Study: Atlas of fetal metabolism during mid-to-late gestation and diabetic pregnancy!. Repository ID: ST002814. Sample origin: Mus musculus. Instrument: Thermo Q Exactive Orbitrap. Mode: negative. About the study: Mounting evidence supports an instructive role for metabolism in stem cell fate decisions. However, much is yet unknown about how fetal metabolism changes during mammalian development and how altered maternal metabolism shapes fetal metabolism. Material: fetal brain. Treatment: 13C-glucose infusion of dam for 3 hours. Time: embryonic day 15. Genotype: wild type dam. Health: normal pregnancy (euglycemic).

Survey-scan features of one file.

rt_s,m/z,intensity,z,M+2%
466,306.0163,1.8e5,-,-
466,292.0793,1.7e5,-,-
466,444.1707,1.5e5,-,-
466,281.0444,1.1e5,-,-
466,225.0983,7.9e4,-,-
466,271.0598,7.6e4,-,-
466,306.1496,7.5e4,-,-
466,192.0688,7.2e4,-,-
466,797.2231,5.5e4,-,-
466,299.0234,5.2e4,-,-
466,170.0449,4.4e4,-,-
466,302.0980,3.4e4,-,-
466,153.0655,3.3e4,-,-
469,148.0451,2.0e5,-,-
469,148.0316,1.5e5,-,-
469,147.0939,1.4e5,-,-
469,244.0146,1.2e5,-,-
469,320.0610,1.2e5,-,-
469,361.1006,1.0e5,-,-
469,169.0298,7.9e4,-,-
469,146.0321,7.5e4,-,-
469,99.0436,5.7e4,-,-
469,672.2073,5.4e4,-,-
469,102.0432,4.9e4,-,-
469,322.0681,4.8e4,-,-
469,321.0651,4.4e4,-,-
469,102.0816,4.4e4,-,-
469,236.0296,4.0e4,-,-
469,96.9814,3.9e4,-,-
469,218.0296,3.9e4,-,-
472,96.9938,1.9e5,-,-
472,244.1624,1.8e5,-,-
472,105.0646,1.5e5,-,-
472,183.0305,1.3e5,-,-
472,659.2289,9.6e4,-,-
472,295.1045,9.1e4,-,-
472,204.0503,8.4e4,-,-
472,293.0984,8.0e4,-,-
472,242.0788,6.6e4,-,-
472,213.9643,6.4e4,-,-
472,544.1653,6.1e4,-,-
472,294.1014,5.7e4,-,-
472,182.1220,4.6e4,-,-
472,138.9788,4.2e4,-,-
472,454.1253,4.2e4,-,-
472,140.0104,4.2e4,-,-
472,72.0076,3.8e4,-,-
475,168.0266,2.4e5,-,-
475,228.0631,2.3e5,-,-
475,148.0033,2.1e5,-,-
475,147.0004,1.9e5,-,-
475,154.0258,1.5e5,-,-
475,146.0205,1.5e5,-,-
475,98.9724,1.5e5,-,-
475,247.0925,1.5e5,-,-
475,226.0474,1.4e5,-,-
475,548.1890,1.3e5,-,-
475,170.0329,1.1e5,-,-
475,148.0566,1.1e5,-,-
475,180.9509,1.0e5,-,-
475,245.0556,9.2e4,-,-
475,306.0225,8.2e4,-,-
475,661.2354,7.9e4,-,-
475,351.0929,7.5e4,-,-
475,476.1635,7.3e4,-,-
475,660.2318,7.2e4,-,-
475,478.1701,7.0e4,-,-
475,695.2417,6.4e4,-,-
475,148.0593,6.3e4,-,-
475,287.1003,6.2e4,-,-
475,149.0061,5.9e4,-,-
475,148.0265,5.7e4,-,-
475,423.0287,5.2e4,-,-
475,349.1190,5.1e4,-,-
475,266.0404,4.9e4,-,-
475,243.0742,4.6e4,-,-
475,337.1272,4.5e4,-,-
475,315.0799,4.4e4,-,-
475,296.1076,4.3e4,-,-
475,479.1735,3.7e4,-,-
475,357.1325,3.4e4,-,-
475,260.0881,3.4e4,-,-
475,84.0440,3.4e4,-,-
475,238.1077,3.0e4,-,-
478,174.0087,2.3e5,-,-
478,148.0453,1.9e5,-,-
478,244.0452,1.7e5,-,-
478,96.9928,1.5e5,-,-
478,148.0980,1.4e5,-,-
478,182.9546,1.4e5,-,-
478,294.0501,9.5e4,-,-
478,250.0924,7.7e4,-,-
478,167.0337,5.6e4,-,-
478,184.9511,5.4e4,-,-
478,182.9795,3.8e4,-,-
478,317.0866,3.5e4,-,-
478,96.9607,2.9e4,-,-
481,174.0231,2.4e5,-,-
481,96.9575,1.6e5,-,-
481,244.1575,1.5e5,-,-
481,343.0897,1.1e5,-,-
481,96.9794,9.2e4,-,-
481,343.1262,8.5e4,-,-
481,382.0990,5.2e4,-,-
481,392.0953,3.8e4,-,-
481,213.0156,3.4e4,-,-
481,152.0341,3.0e4,-,-
484,357.1057,2.2e5,-,-
484,182.9356,1.6e5,-,-
484,272.0533,1.5e5,-,-
484,132.0121,1.3e5,-,-
484,132.0685,8.9e4,-,-
484,357.1536,8.3e4,-,-
484,142.0495,7.0e4,-,-
484,116.0055,6.3e4,-,-
484,182.9511,4.9e4,-,-
484,267.0726,4.6e4,-,-
484,687.2237,3.2e4,-,-
484,304.0779,2.9e4,-,-
487,174.0699,2.5e5,-,-
487,174.0068,2.4e5,-,-
487,166.0279,2.4e5,-,-
487,315.0950,2.1e5,1,-
487,243.0977,4.1e4,-,-
487,326.1094,3.7e4,-,-
490,174.0257,2.2e5,-,-
490,196.0212,1.2e5,-,-
490,131.9882,1.1e5,-,-
490,131.0334,9.6e4,-,-
490,397.1286,9.4e4,-,-
490,283.0974,9.1e4,-,-
490,154.0109,7.8e4,-,-
490,175.0671,7.5e4,-,-
490,329.0597,6.9e4,-,-
490,132.0236,6.8e4,-,-
490,159.0285,6.2e4,-,-
490,236.0766,5.6e4,-,-
490,529.1188,5.4e4,-,-
490,296.0813,4.3e4,-,-
490,374.0846,4.1e4,-,-
490,401.0146,4.1e4,-,-
490,94.9916,3.6e4,-,-
494,354.0715,1.3e5,-,-
494,71.0123,8.3e4,-,-
494,620.1356,6.3e4,-,-
494,670.1641,4.8e4,-,-
494,170.9449,4.2e4,-,-
494,318.0588,4.0e4,-,-
494,208.0453,2.5e4,-,-
494,303.0577,2.3e4,-,-
496,280.1030,2.5e5,1,-
496,304.0433,2.5e5,-,-
496,162.0394,1.3e5,-,-
496,478.0885,1.1e5,-,-
496,274.1038,1.1e5,1,16
496,305.0466,1.1e5,-,-
496,162.0217,9.7e4,-,-
496,206.0117,9.5e4,-,-
496,191.0881,9.1e4,-,-
496,307.0533,8.9e4,-,-
496,549.0988,8.3e4,-,-
496,558.0621,7.9e4,-,-
496,191.0481,7.8e4,-,-
496,659.1117,7.4e4,-,-
496,341.1078,5.5e4,-,-
496,185.0261,5.5e4,-,-
496,304.0601,5.3e4,-,-
496,290.0333,4.8e4,-,-
496,130.9973,4.8e4,-,-
496,149.0327,4.7e4,-,-
496,129.0570,4.5e4,-,-
496,268.0851,3.9e4,-,-
496,129.0338,3.7e4,-,-
496,165.0319,3.7e4,-,-
496,209.1093,3.7e4,-,-
496,498.1021,3.1e4,-,-
496,95.0037,3.0e4,-,-
496,144.0287,2.7e4,-,-
496,408.0454,2.7e4,-,-
499,182.9368,1.7e5,-,-
499,346.0297,1.5e5,-,-
499,229.0108,1.5e5,-,-
499,409.0419,1.4e5,-,-
499,192.9870,1.1e5,-,-
499,171.0645,1.0e5,-,-
499,248.9830,8.2e4,-,-
499,96.9758,8.1e4,-,-
499,170.9814,7.4e4,-,-
499,147.0090,6.5e4,-,-
499,147.0754,6.3e4,-,-
499,337.0405,5.9e4,-,-
499,260.0226,5.7e4,-,-
499,194.0114,5.4e4,-,-
499,247.0481,2.9e4,-,-
499,94.9688,2.8e4,-,-
499,74.9923,2.3e4,-,-
503,427.0521,1.5e5,-,-
503,495.0406,1.5e5,-,-
503,229.0820,9.4e4,-,-
503,203.0661,8.6e4,-,-
503,224.0223,6.2e4,-,-
503,390.9805,6.1e4,-,-
503,355.0510,5.3e4,-,-
503,385.0503,4.4e4,-,-
503,425.0367,4.3e4,-,-
503,144.0050,4.0e4,-,-
503,372.9699,3.9e4,-,-
503,191.0257,3.7e4,-,-
503,517.1107,3.4e4,-,-
503,382.9946,3.3e4,-,-
503,150.9930,3.3e4,-,-
503,280.0220,3.1e4,-,-
503,789.1382,3.0e4,-,-
503,208.9483,2.9e4,-,-
503,317.1103,2.7e4,-,-
503,131.0221,2.5e4,-,-
506,515.0537,2.4e5,-,-
506,533.0644,1.7e5,1,-
506,628.0549,1.2e5,-,-
506,232.0095,9.2e4,-,-
506,313.0032,7.7e4,-,-
506,184.9667,6.3e4,-,-
506,326.0375,5.8e4,-,-
506,319.0424,5.0e4,-,-
506,111.0184,4.2e4,-,-
506,147.0770,3.8e4,-,-
506,294.9926,3.6e4,-,-
506,209.9466,2.2e4,-,-
506,205.1588,2.0e4,-,-
506,365.0511,2.0e4,-,-
509,611.0889,2.4e5,-,-
509,298.0230,2.2e5,-,-
509,258.0377,1.9e5,-,-
509,637.0563,1.9e5,-,-
509,379.0274,1.9e5,-,-
509,361.0168,1.8e5,-,-
509,171.0399,1.8e5,-,-
509,316.0333,1.8e5,-,-
509,448.0032,1.4e5,-,-
509,166.0132,1.3e5,-,-
509,189.0504,9.4e4,-,-
509,853.0494,9.0e4,-,-
509,120.9794,5.7e4,-,-
509,362.0310,5.5e4,-,-
509,305.5428,4.3e4,-,-
509,211.0244,4.2e4,-,-
509,182.9461,3.9e4,-,-
509,182.9761,3.4e4,-,-
509,116.9837,2.4e4,-,-
509,157.0858,2.3e4,-,-
509,79.9554,1.5e4,-,-
512,466.0002,2.2e5,1,14
512,253.0492,1.8e5,-,-
512,182.9350,1.7e5,-,-
512,115.0490,1.6e5,-,-
512,168.9895,1.6e5,-,-
512,290.9670,1.4e5,-,-
512,182.9549,1.4e5,-,-
512,73.0280,1.2e5,-,-
512,430.0344,1.2e5,-,-
512,431.0375,9.5e4,-,-
512,212.5063,8.9e4,-,-
512,150.0386,7.8e4,-,-
512,191.9961,7.1e4,-,-
512,503.9981,6.5e4,-,-
512,447.9896,6.4e4,-,-
512,589.0228,6.3e4,-,-
512,605.9091,4.3e4,-,-
512,400.0544,4.3e4,-,-
512,171.9994,4.1e4,-,-
512,339.0560,4.0e4,-,-
512,131.0246,3.4e4,-,-
512,616.1478,3.4e4,-,-
512,106.5057,3.2e4,-,-
512,74.0314,3.1e4,-,-
512,100.0107,2.8e4,-,-
512,151.0419,2.8e4,-,-
515,243.0267,2.4e5,-,-
515,567.0394,2.4e5,1,-
515,351.0464,1.4e5,-,-
515,193.0268,1.3e5,-,-
515,464.0464,9.4e4,-,-
515,202.0712,6.6e4,-,-
515,492.0650,6.5e4,-,-
515,425.7868,6.2e4,-,-
515,312.0247,5.3e4,-,-
515,146.9804,5.1e4,-,-
515,426.0449,5.0e4,-,-
515,730.0392,4.7e4,-,-
518,398.1292,1.6e5,1,-
518,708.0585,1.5e5,-,-
518,849.0773,9.6e4,-,-
518,323.0767,7.7e4,-,-
518,990.0963,5.9e4,-,-
518,146.9820,5.3e4,-,-
518,117.0313,3.9e4,-,-
518,182.9300,3.4e4,-,-
518,94.9546,2.9e4,-,-
518,117.0538,2.8e4,-,-
518,118.9972,2.3e4,-,-
518,230.9852,2.2e4,-,-
518,281.2478,1.7e4,-,-
521,161.9924,2.5e5,-,-
521,140.0161,2.5e5,-,-
521,704.0865,2.4e5,-,-
521,563.0673,2.2e5,-,-
521,845.1055,2.0e5,-,-
521,140.0263,1.9e5,-,-
521,141.0075,1.6e5,-,-
521,351.0986,1.0e5,-,-
521,986.1243,1.0e5,-,-
521,139.9880,1.0e5,-,-
521,233.0770,9.0e4,-,-
521,585.0504,8.7e4,-,-
521,223.9930,8.3e4,-,-
521,260.0882,7.2e4,-,-
521,447.0941,7.0e4,-,-
521,726.0684,6.6e4,-,-
521,467.0899,3.7e4,-,-
521,184.9532,3.5e4,-,-
521,95.9599,3.5e4,-,-
521,464.0045,3.4e4,-,-
521,179.9904,3.3e4,-,-
521,539.1477,2.8e4,-,-
521,332.0380,2.4e4,-,-
521,254.0527,2.3e4,-,-
521,136.9900,1.9e4,-,-
524,444.0307,2.1e5,-,-
524,102.0263,1.7e5,-,-
524,182.9909,1.6e5,-,-
524,148.0229,1.4e5,-,-
524,219.9770,1.4e5,-,-
524,340.9964,1.3e5,-,-
524,217.9880,1.3e5,-,-
524,167.9959,1.3e5,-,-
524,180.0032,9.1e4,-,-
524,303.0938,8.6e4,-,-
524,140.0211,8.6e4,-,-
524,295.0804,8.0e4,-,-
524,103.0296,7.7e4,-,-
524,140.0018,7.3e4,-,-
524,276.0829,5.5e4,-,-
524,201.0507,5.1e4,-,-
524,149.0263,5.1e4,-,-
524,195.9682,4.7e4,-,-
524,172.0239,4.1e4,-,-
524,78.9652,4.0e4,-,-
524,160.0237,3.6e4,-,-
524,350.0485,3.3e4,-,-
524,105.0542,2.7e4,-,-
524,605.1140,2.4e4,-,-
524,177.9663,2.1e4,-,-
524,159.0650,2.0e4,-,-
524,194.0286,1.9e4,-,-
524,132.9658,1.8e4,-,-
524,318.9773,1.7e4,-,-
528,221.0591,2.2e5,-,-
528,219.0611,1.5e5,-,-
528,407.1061,8.2e4,-,-
528,163.0235,7.7e4,-,-
528,246.0723,7.6e4,-,-
528,274.1402,6.7e4,-,-
528,240.0174,6.7e4,-,-
528,161.0075,4.8e4,-,-
528,88.9865,4.3e4,-,-
528,231.0264,4.0e4,-,-
528,78.9762,3.0e4,-,-
528,126.0295,1.9e4,-,-
531,379.0067,2.1e5,-,-
531,259.9699,1.5e5,-,-
531,229.0108,1.5e5,-,-
531,297.9546,1.0e5,-,-
531,400.9884,9.0e4,-,-
531,123.9006,2.1e4,-,-
534,96.9572,1.6e5,-,-
534,574.9593,1.2e5,-,-
534,291.0114,1.0e5,-,-
534,364.0640,9.8e4,-,-
534,476.9830,8.8e4,-,-
534,287.9940,6.2e4,-,-
534,445.0168,5.3e4,-,-
534,319.0358,5.2e4,-,-
534,377.9208,4.9e4,-,-
537,433.9412,2.2e5,-,-
537,523.9969,1.6e5,1,-
537,182.9879,1.3e5,-,-
537,103.0022,1.2e5,-,-
537,357.9465,1.2e5,-,-
537,672.9364,1.1e5,-,-
537,326.9876,1.1e5,-,-
537,455.9233,1.1e5,-,-
537,118.9501,8.9e4,-,-
537,203.0660,8.2e4,-,-
537,420.0203,7.5e4,-,-
537,694.9181,5.7e4,-,-
537,96.9549,5.1e4,-,-
537,194.9959,4.9e4,-,-
537,96.9823,3.5e4,-,-
537,503.1605,2.6e4,-,-
540,387.1163,2.4e5,1,-
